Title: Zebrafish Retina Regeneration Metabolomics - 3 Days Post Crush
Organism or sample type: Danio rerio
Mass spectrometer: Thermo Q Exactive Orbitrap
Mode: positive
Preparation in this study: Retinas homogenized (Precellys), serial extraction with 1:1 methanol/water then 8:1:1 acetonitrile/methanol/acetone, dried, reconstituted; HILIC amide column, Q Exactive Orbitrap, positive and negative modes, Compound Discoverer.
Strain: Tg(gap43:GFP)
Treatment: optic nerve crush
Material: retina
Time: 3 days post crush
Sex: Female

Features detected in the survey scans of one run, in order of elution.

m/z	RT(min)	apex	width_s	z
122.095	0.22	5.5e5	17	-
163.133	0.24	5.5e5	13	-
137.107	0.29	2.0e5	21	-
163.133	0.36	5.1e5	5	-
163.133	0.43	5.6e5	4	-
137.107	0.55	1.8e5	6	-
133.076	0.62	1.1e6	8	-
219.195	0.66	2.4e6	5	-
266.149	0.66	2.2e6	3	-
300.159	0.66	2.0e6	4	-
452.321	0.66	1.6e6	3	-
81.070	0.66	1.3e6	10	-
177.054	0.66	1.2e6	3	-
297.082	0.66	3.2e5	3	-
541.338	0.67	3.2e6	3	-
356.185	0.67	3.0e6	5	-
304.154	0.67	2.9e6	4	-
178.086	0.67	2.8e6	5	-
153.127	0.67	2.8e6	5	-
221.153	0.67	2.7e6	6	-
171.138	0.67	2.4e6	5	-
211.133	0.67	2.3e6	14	-
136.039	0.67	2.2e6	3	-
258.112	0.67	2.1e6	5	-
318.170	0.67	2.0e6	10	-
318.191	0.67	1.7e6	6	-
282.144	0.67	1.7e6	4	-
362.196	0.67	1.6e6	3	-
103.018	0.67	1.3e6	6	-
358.201	0.67	1.2e6	5	-
77.039	0.67	1.1e6	8	-
302.175	0.67	1.1e6	4	-
412.211	0.67	1.0e6	4	-
123.117	0.67	1.0e6	12	-
262.143	0.67	9.9e5	4	-
298.143	0.67	9.4e5	4	-
207.138	0.67	9.3e5	9	-
327.008	0.67	8.7e5	7	-
396.216	0.67	8.2e5	5	-
125.096	0.67	8.2e5	21	-
421.317	0.67	8.1e5	5	-
330.170	0.67	7.7e5	6	-
121.028	0.67	7.3e5	7	-
301.164	0.67	7.2e5	4	-
236.222	0.67	7.1e5	4	-
272.128	0.67	6.8e5	4	-
317.211	0.67	6.7e5	16	-
235.169	0.67	6.7e5	18	-
275.200	0.67	6.4e5	4	-
253.180	0.67	6.3e5	17	-
346.201	0.67	6.2e5	4	-
230.079	0.69	2.9e6	4	-
209.094	0.69	2.1e6	4	-
359.160	0.69	1.9e6	4	-
134.060	0.69	1.8e6	4	-
276.123	0.69	1.8e6	9	-
374.196	0.69	1.7e6	6	-
223.133	0.69	1.6e6	14	-
94.065	0.69	1.5e6	4	-
172.169	0.69	1.5e6	6	-
302.138	0.69	1.4e6	7	-
135.068	0.69	1.4e6	4	-
176.071	0.69	1.3e6	4	-
319.190	0.69	1.3e6	5	-
120.045	0.69	1.2e6	5	-
289.179	0.69	1.1e6	15	-
284.128	0.69	1.1e6	5	-
76.031	0.69	9.9e5	5	-
292.154	0.69	9.9e5	5	-
320.185	0.69	9.2e5	4	-
196.097	0.69	8.8e5	6	-
263.164	0.69	8.8e5	12	-
213.148	0.69	8.1e5	15	-
305.268	0.69	8.0e5	5	-
414.227	0.69	7.2e5	5	-
354.170	0.69	7.0e5	6	-
293.174	0.69	7.0e5	15	-
193.159	0.69	6.6e5	6	-
370.164	0.69	6.5e5	13	-
92.050	0.69	5.9e5	4	-
323.196	0.69	5.1e5	5	-
165.078	0.69	5.1e5	4	-
149.132	0.69	4.4e5	5	-
248.091	0.71	3.3e6	6	-
281.138	0.71	2.4e6	17	-
189.048	0.71	2.3e6	4	-
166.050	0.71	1.7e6	5	-
372.180	0.71	1.5e6	8	-
300.120	0.71	1.5e6	6	-
261.105	0.71	1.2e6	7	-
262.107	0.71	1.2e6	8	-
237.148	0.71	1.1e6	14	-
212.111	0.71	9.7e5	4	-
314.138	0.71	9.4e5	8	-
295.190	0.71	8.7e5	6	-
139.112	0.71	8.2e5	17	-
255.159	0.71	7.6e5	13	-
311.185	0.71	7.4e5	10	-
274.165	0.71	7.3e5	12	-
386.159	0.71	6.9e5	9	-
